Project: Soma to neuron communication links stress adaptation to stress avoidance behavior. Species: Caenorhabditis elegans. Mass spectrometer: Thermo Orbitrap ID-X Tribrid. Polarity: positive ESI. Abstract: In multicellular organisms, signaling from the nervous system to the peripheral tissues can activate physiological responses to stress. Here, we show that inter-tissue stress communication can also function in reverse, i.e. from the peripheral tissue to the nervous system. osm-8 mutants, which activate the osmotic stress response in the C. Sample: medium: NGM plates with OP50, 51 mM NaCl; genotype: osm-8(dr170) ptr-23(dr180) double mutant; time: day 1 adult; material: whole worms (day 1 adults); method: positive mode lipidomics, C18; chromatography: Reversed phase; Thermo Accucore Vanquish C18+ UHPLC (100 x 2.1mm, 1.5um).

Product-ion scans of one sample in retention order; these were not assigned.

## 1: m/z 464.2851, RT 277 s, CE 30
{"masses": [74.0964, 82.9863, 99.0440, 165.8131, 220.8174, 388.1558], "heights": [100, 47, 42, 42, 35, 40]}

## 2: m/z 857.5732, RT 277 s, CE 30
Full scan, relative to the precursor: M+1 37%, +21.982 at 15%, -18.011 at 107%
{"masses": [184.0731, 185.0767], "heights": [100, 6]}

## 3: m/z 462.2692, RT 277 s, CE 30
{"masses": [66.8928, 88.1118, 291.2502, 366.8248, 444.3773], "heights": [46, 100, 47, 48, 48]}

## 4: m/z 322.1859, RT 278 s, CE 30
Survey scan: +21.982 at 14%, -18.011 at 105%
{"masses": [55.5415, 56.7543, 83.4489, 100.8572, 113.0594, 283.8076], "heights": [100, 85, 96, 78, 80, 87]}

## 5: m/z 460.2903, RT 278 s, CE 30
{"masses": [88.1118, 99.0437, 102.1272, 119.0857, 259.0558], "heights": [42, 34, 36, 100, 28]}

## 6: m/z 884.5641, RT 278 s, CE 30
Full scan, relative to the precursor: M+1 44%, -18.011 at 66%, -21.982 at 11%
{"masses": [119.0853, 184.0731, 571.1652, 649.2131, 689.2418, 767.2903, 807.3183], "heights": [29, 100, 5, 11, 14, 10, 11]}

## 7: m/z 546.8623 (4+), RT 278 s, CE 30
{"masses": [202.1080, 284.1846, 334.7281, 335.2275, 412.2741, 476.3186, 546.8623, 576.8700, 585.3813, 718.4619], "heights": [24, 16, 50, 25, 15, 15, 100, 18, 15, 15]}

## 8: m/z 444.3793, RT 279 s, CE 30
{"masses": [59.0603, 88.0753, 88.1122, 103.1090, 119.9971, 210.9289, 344.3131], "heights": [98, 35, 63, 43, 31, 31, 100]}

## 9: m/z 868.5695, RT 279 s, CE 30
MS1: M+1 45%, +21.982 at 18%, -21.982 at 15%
{"masses": [184.0730], "heights": [100]}

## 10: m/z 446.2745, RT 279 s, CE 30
{"masses": [79.6927, 88.1120, 99.0437, 182.8573, 272.6455], "heights": [25, 100, 29, 26, 28]}

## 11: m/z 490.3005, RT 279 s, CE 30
{"masses": [88.1120, 102.1277, 298.7345, 447.2841, 461.5109], "heights": [83, 49, 44, 100, 49]}

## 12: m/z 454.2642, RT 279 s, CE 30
{"masses": [52.9035, 56.8257, 66.6584, 88.1120, 97.5801, 124.5383, 132.6989, 157.7777, 184.5400, 397.2460], "heights": [88, 89, 85, 100, 90, 84, 100, 84, 87, 87]}

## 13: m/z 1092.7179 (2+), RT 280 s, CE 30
{"masses": [166.1583, 184.1695, 202.1074, 385.2715, 901.0854, 942.1293, 942.6245, 1092.7285, 1718.0992, 2002.2209], "heights": [17, 62, 17, 19, 13, 15, 25, 100, 13, 12]}

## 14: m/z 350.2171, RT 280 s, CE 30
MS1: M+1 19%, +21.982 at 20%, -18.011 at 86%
{"masses": [81.4904, 89.5110, 165.1359, 190.5140, 197.8268, 198.4838, 215.3541, 253.3460, 272.6068, 342.8075], "heights": [78, 73, 75, 71, 79, 76, 100, 97, 90, 79]}

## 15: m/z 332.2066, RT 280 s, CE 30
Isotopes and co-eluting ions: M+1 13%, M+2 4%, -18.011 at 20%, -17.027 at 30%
{"masses": [54.9072, 57.6690, 82.5346, 88.1120, 101.3565, 169.0868, 182.2952], "heights": [54, 64, 70, 90, 51, 100, 55]}

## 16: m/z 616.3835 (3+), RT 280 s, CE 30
{"masses": [202.1081, 216.1226, 284.1866, 284.6844, 391.7468, 485.2872, 533.3320, 545.0114, 616.3860, 775.4772], "heights": [42, 100, 26, 27, 34, 38, 27, 31, 53, 26]}

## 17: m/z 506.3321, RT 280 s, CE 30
{"masses": [59.0605, 88.1117, 97.0647, 99.0438, 443.3327], "heights": [35, 100, 37, 37, 41]}

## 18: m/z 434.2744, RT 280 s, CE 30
{"masses": [51.7633, 57.1343, 60.0525, 61.3394, 70.4971, 88.1119, 99.0439, 110.7820], "heights": [34, 36, 34, 36, 36, 100, 39, 38]}

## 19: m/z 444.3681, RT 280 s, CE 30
{"masses": [55.0138, 59.0603, 88.0754, 88.1119, 102.1274, 310.1096, 344.3167], "heights": [47, 89, 75, 98, 46, 50, 100]}

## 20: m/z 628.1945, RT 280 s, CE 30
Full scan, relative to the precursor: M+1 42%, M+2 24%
{"masses": [73.0470, 89.0595, 223.0642, 281.0543, 285.0092, 299.0616, 345.6534, 355.0677, 359.0291, 371.1013], "heights": [26, 20, 36, 17, 44, 31, 16, 100, 19, 22]}

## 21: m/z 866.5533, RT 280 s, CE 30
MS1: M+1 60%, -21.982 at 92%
{"masses": [184.0731, 683.4647], "heights": [100, 8]}

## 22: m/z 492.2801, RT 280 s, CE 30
{"masses": [88.1114, 102.1274, 153.0522, 171.9636], "heights": [20, 100, 18, 17]}

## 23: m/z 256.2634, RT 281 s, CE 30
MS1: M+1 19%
{"masses": [86.8881, 193.1223, 203.1980, 256.2634], "heights": [12, 12, 11, 100]}

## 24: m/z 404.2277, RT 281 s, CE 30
{"masses": [70.9848, 88.1118, 88.1183, 96.0894, 118.9219, 123.1169, 143.0941, 202.1073, 356.8965, 387.3353], "heights": [37, 100, 38, 35, 36, 51, 50, 35, 35, 36]}

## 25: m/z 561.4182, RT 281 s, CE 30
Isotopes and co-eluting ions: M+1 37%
{"masses": [77.6261, 88.1118, 324.2973], "heights": [6, 100, 7]}

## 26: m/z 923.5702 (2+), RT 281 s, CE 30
{"masses": [202.1069, 216.1227, 298.2010, 391.7444, 485.2870, 499.3013, 817.0150, 923.5679, 1265.7509, 1548.9752], "heights": [21, 91, 30, 16, 15, 18, 15, 100, 16, 18]}

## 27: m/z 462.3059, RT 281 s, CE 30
{"masses": [59.0605, 69.0700, 88.1119, 97.0646, 102.1273, 207.2146], "heights": [44, 56, 100, 57, 47, 51]}

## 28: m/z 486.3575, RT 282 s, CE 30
{"masses": [59.0600, 88.1115, 339.2324, 367.2269], "heights": [32, 75, 34, 100]}

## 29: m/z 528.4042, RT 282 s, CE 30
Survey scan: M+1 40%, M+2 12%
{"masses": [88.1119, 90.9814, 98.0172, 247.8096], "heights": [100, 16, 16, 15]}

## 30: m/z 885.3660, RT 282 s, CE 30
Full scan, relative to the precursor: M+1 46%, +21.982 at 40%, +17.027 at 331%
{"masses": [119.0852, 184.0730, 377.0553, 571.1640, 649.2111, 689.2419, 729.2731, 767.2884, 807.3201, 885.3657], "heights": [100, 76, 10, 15, 35, 47, 14, 42, 35, 31]}

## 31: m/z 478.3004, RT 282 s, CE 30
{"masses": [59.0603, 88.1118, 142.0904, 433.7410], "heights": [9, 100, 6, 6]}

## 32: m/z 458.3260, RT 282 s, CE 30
{"masses": [53.9891, 88.1120, 118.1137, 123.0411, 316.9520, 367.2274, 402.2285], "heights": [52, 100, 50, 57, 55, 89, 66]}

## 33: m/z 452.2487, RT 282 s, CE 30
{"masses": [97.1013, 133.0867, 239.1480, 248.2248], "heights": [72, 100, 97, 90]}

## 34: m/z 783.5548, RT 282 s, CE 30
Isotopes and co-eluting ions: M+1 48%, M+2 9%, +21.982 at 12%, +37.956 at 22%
{"masses": [86.0959, 126.0222, 184.0730, 185.0772, 227.1431, 319.2439, 337.2521, 462.2666], "heights": [4, 5, 100, 13, 5, 7, 21, 37]}

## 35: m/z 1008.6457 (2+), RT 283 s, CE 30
{"masses": [166.1587, 184.1692, 202.1070, 216.1226, 285.1807, 298.2008, 385.2692, 499.3006, 1008.6440, 1719.0824], "heights": [15, 36, 17, 41, 16, 11, 10, 9, 100, 7]}

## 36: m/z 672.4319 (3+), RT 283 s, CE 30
{"masses": [184.1689, 202.1069, 216.1225, 284.1857, 325.7234, 375.7658, 476.3163, 485.2874, 601.3921, 672.4309], "heights": [21, 28, 60, 19, 18, 21, 24, 19, 20, 100]}

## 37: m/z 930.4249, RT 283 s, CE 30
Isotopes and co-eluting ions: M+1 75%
{"masses": [112.1316, 119.0853, 184.0732, 443.7785, 649.2141, 689.2434, 767.2886, 807.3269, 885.3636, 886.3778], "heights": [11, 51, 54, 12, 33, 29, 43, 45, 100, 12]}

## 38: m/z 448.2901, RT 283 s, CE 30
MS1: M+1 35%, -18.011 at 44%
{"masses": [55.6291, 63.7926, 77.7321, 88.1116, 99.0443, 110.5649, 133.8396], "heights": [21, 19, 19, 100, 35, 23, 21]}

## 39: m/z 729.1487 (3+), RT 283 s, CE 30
{"masses": [184.0736, 184.1691, 202.1079, 375.7681, 476.3194, 617.9042, 628.4156, 628.7482, 729.1499, 1151.7311], "heights": [37, 29, 18, 16, 22, 16, 15, 18, 100, 15]}

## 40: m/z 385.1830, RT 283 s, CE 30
{"masses": [59.0606, 88.1121, 109.0646, 311.1633, 339.2312], "heights": [64, 100, 80, 62, 65]}

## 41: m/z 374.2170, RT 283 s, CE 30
{"masses": [74.0963, 88.1119, 97.0649, 107.0611], "heights": [53, 100, 58, 58]}

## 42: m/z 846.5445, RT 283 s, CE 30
{"masses": [123.1170, 184.0731, 185.0765, 202.1078, 216.1230], "heights": [4, 100, 5, 8, 7]}

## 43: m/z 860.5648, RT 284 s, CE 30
{"masses": [184.0731, 185.0764], "heights": [100, 4]}

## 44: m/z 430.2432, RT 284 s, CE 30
{"masses": [76.9415, 88.1119, 90.9307, 102.1279, 157.1341], "heights": [38, 100, 38, 37, 37]}

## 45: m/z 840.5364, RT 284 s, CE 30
{"masses": [184.0731, 185.0762, 657.4484], "heights": [100, 8, 9]}

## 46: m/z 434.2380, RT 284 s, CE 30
{"masses": [74.0961, 88.1121, 123.0803, 198.2188], "heights": [61, 100, 39, 38]}

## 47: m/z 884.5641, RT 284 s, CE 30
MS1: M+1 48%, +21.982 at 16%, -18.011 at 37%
{"masses": [119.0853, 184.0731, 689.2419, 767.2915], "heights": [11, 100, 4, 4]}

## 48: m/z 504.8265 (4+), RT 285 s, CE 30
{"masses": [202.1069, 216.1227, 284.6826, 334.7319, 450.2841, 450.6150, 451.2948, 479.8072, 485.2843, 504.8288], "heights": [100, 60, 65, 43, 36, 36, 57, 37, 50, 69]}

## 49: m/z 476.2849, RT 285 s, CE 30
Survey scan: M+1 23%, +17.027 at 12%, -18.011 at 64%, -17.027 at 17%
{"masses": [59.0602, 123.0799, 145.9136, 215.8955, 240.2269], "heights": [100, 69, 48, 51, 53]}

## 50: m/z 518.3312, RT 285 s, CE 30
{"masses": [56.2130, 59.0603, 79.8673, 94.3225, 280.9940, 338.2761], "heights": [59, 100, 61, 66, 58, 79]}

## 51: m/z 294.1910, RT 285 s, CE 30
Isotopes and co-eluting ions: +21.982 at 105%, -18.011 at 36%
{"masses": [119.9557], "heights": [100]}

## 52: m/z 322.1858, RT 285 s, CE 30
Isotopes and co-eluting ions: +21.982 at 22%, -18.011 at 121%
{"masses": [93.0196, 99.0443, 136.1424, 268.7283, 311.0233], "heights": [84, 100, 95, 88, 82]}

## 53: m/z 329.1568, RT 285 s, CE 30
{"masses": [64.8900, 76.8876, 113.0597, 197.0773], "heights": [96, 83, 100, 84]}

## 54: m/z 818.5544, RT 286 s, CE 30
{"masses": [184.0730], "heights": [100]}

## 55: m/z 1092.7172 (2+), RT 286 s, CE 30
{"masses": [166.1584, 184.1693, 202.1071, 285.1813, 367.2572, 385.2695, 942.1263, 942.6221, 1092.7288, 2002.2850], "heights": [15, 71, 13, 20, 12, 16, 13, 18, 100, 14]}

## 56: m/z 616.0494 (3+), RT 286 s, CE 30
{"masses": [202.1073, 216.1228, 284.6834, 285.1826, 391.7426, 485.2843, 544.6752, 616.0486, 699.4113, 775.4738], "heights": [36, 100, 19, 16, 38, 18, 23, 40, 18, 16]}

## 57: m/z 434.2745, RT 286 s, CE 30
{"masses": [88.1121, 143.9132, 312.6898, 405.4695], "heights": [100, 50, 52, 46]}

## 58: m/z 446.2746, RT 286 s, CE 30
{"masses": [88.1119, 102.1279, 187.0909, 253.0299, 361.3772, 391.4634], "heights": [100, 34, 35, 39, 35, 35]}

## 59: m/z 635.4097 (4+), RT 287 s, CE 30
{"masses": [184.0741, 202.1076, 216.1234, 312.7146, 325.7246, 533.3308, 568.3654, 581.8762, 635.4093, 824.5334], "heights": [19, 27, 25, 29, 9, 11, 9, 17, 100, 9]}

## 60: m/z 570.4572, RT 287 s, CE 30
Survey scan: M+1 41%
{"masses": [79.9908, 89.0597, 98.1158, 103.8848, 133.0859, 285.1908, 313.7607], "heights": [32, 97, 27, 26, 100, 31, 26]}

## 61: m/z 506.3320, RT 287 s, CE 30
{"masses": [88.1119, 97.0650, 115.0620, 180.0079, 188.0912, 206.0901, 310.3277], "heights": [100, 94, 62, 62, 54, 55, 57]}

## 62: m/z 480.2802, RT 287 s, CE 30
{"masses": [64.9663, 88.1118, 232.9296, 336.8427, 458.2426], "heights": [30, 100, 34, 30, 33]}

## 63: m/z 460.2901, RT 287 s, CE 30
{"masses": [59.0604, 88.1120, 100.8658, 102.1273, 119.0855], "heights": [35, 53, 34, 39, 100]}

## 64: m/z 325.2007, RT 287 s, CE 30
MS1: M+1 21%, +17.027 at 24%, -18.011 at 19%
{"masses": [62.6714, 75.8684, 95.0340, 103.0596, 169.0857], "heights": [85, 80, 79, 81, 100]}

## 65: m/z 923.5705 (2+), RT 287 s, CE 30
{"masses": [166.1587, 202.1072, 216.1227, 285.1812, 298.2009, 391.7440, 499.3014, 923.5714, 1548.9415, 1549.9410], "heights": [18, 22, 100, 17, 27, 22, 20, 79, 18, 16]}

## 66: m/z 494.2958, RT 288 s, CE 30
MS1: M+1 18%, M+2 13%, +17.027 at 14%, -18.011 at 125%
{"masses": [59.0603, 88.1115, 102.1273, 412.3583], "heights": [100, 65, 67, 54]}

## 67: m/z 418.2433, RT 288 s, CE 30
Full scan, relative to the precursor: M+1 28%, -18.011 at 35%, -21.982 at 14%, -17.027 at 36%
{"masses": [74.0961, 88.1118, 99.0445, 113.0581, 166.0441, 293.1755, 365.3299], "heights": [51, 100, 60, 58, 56, 56, 53]}

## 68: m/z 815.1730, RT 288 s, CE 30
{"masses": [123.1167, 166.1597, 184.0732, 184.1694, 185.0766, 202.1077, 216.1227, 285.1819], "heights": [8, 4, 100, 5, 8, 8, 9, 6]}

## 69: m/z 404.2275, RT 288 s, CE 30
{"masses": [88.1121, 99.0443, 113.0593, 114.0256, 123.1169, 143.0939, 183.0252, 275.0292], "heights": [100, 37, 28, 33, 57, 57, 31, 29]}

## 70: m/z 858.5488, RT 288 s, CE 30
{"masses": [184.0731, 629.4156, 675.4592], "heights": [100, 5, 4]}

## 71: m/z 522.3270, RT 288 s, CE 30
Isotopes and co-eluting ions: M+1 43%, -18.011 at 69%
{"masses": [60.9648, 88.1117, 112.9293, 190.1359, 367.4512, 381.3324], "heights": [71, 86, 72, 65, 71, 100]}

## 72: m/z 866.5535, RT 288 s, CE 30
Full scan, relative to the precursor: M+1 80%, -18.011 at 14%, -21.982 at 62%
{"masses": [184.0522, 184.0731, 683.4656, 866.5463], "heights": [4, 100, 19, 5]}

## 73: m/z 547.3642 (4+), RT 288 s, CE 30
{"masses": [202.1078, 202.6357, 223.3952, 284.6833, 334.7280, 547.3718, 627.1900, 1022.8154, 1491.4148, 2088.6167], "heights": [55, 35, 35, 56, 51, 100, 37, 34, 34, 38]}

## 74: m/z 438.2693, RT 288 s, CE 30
{"masses": [89.0596, 133.0862, 172.1447, 303.2975, 348.3238], "heights": [90, 100, 90, 94, 88]}

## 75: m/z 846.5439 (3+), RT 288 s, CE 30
{"masses": [184.0730, 185.0760, 202.1083, 216.1225, 285.1825, 846.5471], "heights": [100, 6, 6, 7, 5, 23]}

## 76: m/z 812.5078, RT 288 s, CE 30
{"masses": [184.0730], "heights": [100]}

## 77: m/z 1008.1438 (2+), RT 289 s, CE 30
{"masses": [166.1587, 184.1692, 202.1070, 216.1226, 285.1807, 298.2009, 385.2692, 499.3004, 901.5840, 1008.1448], "heights": [29, 58, 25, 46, 30, 23, 12, 13, 13, 100]}

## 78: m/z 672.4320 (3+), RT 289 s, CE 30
{"masses": [202.1076, 216.1227, 284.6826, 285.1823, 325.7211, 375.7672, 476.3144, 601.0575, 601.7279, 672.4316], "heights": [31, 42, 29, 28, 28, 22, 27, 23, 23, 100]}

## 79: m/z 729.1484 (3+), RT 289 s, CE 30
{"masses": [184.0730, 184.1696, 202.1079, 375.7687, 476.3177, 517.3596, 618.4075, 695.7864, 729.1490, 868.5599], "heights": [100, 16, 10, 13, 19, 11, 12, 10, 75, 12]}

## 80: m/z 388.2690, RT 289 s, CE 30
{"masses": [88.1118, 97.0409, 101.0592, 156.0783], "heights": [100, 22, 22, 22]}

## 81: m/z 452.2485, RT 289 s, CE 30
{"masses": [59.0606, 84.0803, 120.0574, 123.1162, 202.1071, 211.9924, 268.7803], "heights": [38, 39, 100, 44, 65, 30, 31]}

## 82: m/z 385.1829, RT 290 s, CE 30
{"masses": [59.0604, 81.0759, 97.0642, 123.0416, 201.9335], "heights": [81, 52, 79, 100, 61]}

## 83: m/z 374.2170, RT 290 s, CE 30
{"masses": [59.0601, 88.1119, 104.0500, 185.7945], "heights": [62, 100, 45, 48]}

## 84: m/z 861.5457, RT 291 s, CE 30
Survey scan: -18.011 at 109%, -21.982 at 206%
{"masses": [184.0731, 679.4542], "heights": [100, 5]}

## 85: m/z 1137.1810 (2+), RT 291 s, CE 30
{"masses": [166.1591, 202.1082, 216.1227, 285.1823, 298.2013, 360.1680, 499.3009, 581.3820, 1031.1379, 1137.1904], "heights": [31, 27, 100, 35, 50, 13, 14, 15, 13, 64]}

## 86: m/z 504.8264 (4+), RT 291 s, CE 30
{"masses": [173.5888, 207.6649, 225.9069, 263.1983, 284.6884, 287.3480, 430.4618, 1194.2949], "heights": [88, 100, 81, 77, 73, 85, 75, 89]}

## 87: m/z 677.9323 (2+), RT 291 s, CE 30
{"masses": [166.1590, 184.0732, 184.1696, 202.1079, 476.8180, 658.9474, 659.4468, 659.9473, 1151.7283, 1152.7291], "heights": [16, 11, 17, 11, 13, 43, 100, 39, 13, 14]}

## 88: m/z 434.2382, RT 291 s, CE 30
{"masses": [59.0604, 74.0963, 88.1120, 97.0653, 111.0807, 163.0490, 383.2907, 408.8694], "heights": [52, 46, 100, 47, 40, 36, 42, 41]}

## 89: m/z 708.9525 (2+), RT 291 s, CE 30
{"masses": [166.1588, 184.0731, 202.1074, 284.1844, 426.2720, 567.3609, 567.8641, 667.9139, 668.4148, 708.9531], "heights": [12, 11, 41, 14, 11, 21, 14, 51, 36, 100]}

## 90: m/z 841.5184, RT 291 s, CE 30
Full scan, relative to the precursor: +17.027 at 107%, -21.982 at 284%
{"masses": [184.0731, 185.0766, 658.4508], "heights": [100, 7, 9]}

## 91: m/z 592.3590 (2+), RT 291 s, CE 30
{"masses": [123.1166, 166.1589, 216.1226, 467.3095, 485.2865, 574.3718, 574.8727, 592.3634, 850.5458, 982.5838], "heights": [33, 26, 70, 20, 22, 100, 53, 17, 22, 47]}

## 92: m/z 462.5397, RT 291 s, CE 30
{"masses": [59.0603, 86.0617, 88.1119, 97.0642, 99.0438, 102.1276, 123.1165, 143.0946, 202.1065, 298.9124], "heights": [100, 30, 72, 47, 34, 44, 62, 42, 40, 35]}

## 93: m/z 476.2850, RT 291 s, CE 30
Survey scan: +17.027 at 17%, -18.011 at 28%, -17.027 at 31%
{"masses": [53.3456, 59.0602, 63.7245, 81.1863, 82.4794, 88.1116, 117.2035, 120.3976, 195.7788], "heights": [51, 71, 55, 51, 46, 100, 52, 50, 52]}

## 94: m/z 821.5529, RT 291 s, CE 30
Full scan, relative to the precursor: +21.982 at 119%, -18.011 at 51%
{"masses": [86.0961, 184.0730, 185.0767, 592.4040, 638.4492, 639.4552], "heights": [5, 100, 10, 4, 6, 5]}

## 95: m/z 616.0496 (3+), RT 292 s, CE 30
{"masses": [202.1077, 216.1231, 284.6838, 285.1834, 325.7219, 391.7444, 485.2861, 544.6781, 545.0125, 616.0502], "heights": [49, 100, 59, 48, 28, 54, 40, 51, 55, 85]}

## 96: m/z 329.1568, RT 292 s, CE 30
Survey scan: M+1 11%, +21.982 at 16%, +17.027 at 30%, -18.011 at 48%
{"masses": [81.2252, 99.8864, 106.4834, 151.2520, 255.1221, 329.1571], "heights": [35, 43, 36, 41, 42, 100]}

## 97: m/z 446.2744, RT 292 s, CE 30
{"masses": [53.8354, 58.0489, 81.8118, 84.5516, 88.1120, 96.4581, 102.1281, 126.8187, 144.7481], "heights": [39, 37, 36, 35, 100, 33, 45, 40, 34]}

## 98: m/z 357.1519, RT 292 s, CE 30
{"masses": [59.0603, 61.0284, 69.0695, 71.0853, 83.0857, 97.1009, 111.1168, 197.0795, 209.0781, 283.1157], "heights": [49, 100, 40, 39, 50, 94, 96, 36, 82, 41]}

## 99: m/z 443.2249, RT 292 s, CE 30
{"masses": [54.4717, 59.0604, 69.5806, 130.1177, 210.4179], "heights": [38, 100, 34, 41, 38]}

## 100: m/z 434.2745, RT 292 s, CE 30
{"masses": [54.0637, 59.0603, 88.1122, 99.0441, 115.9062], "heights": [47, 100, 59, 52, 52]}
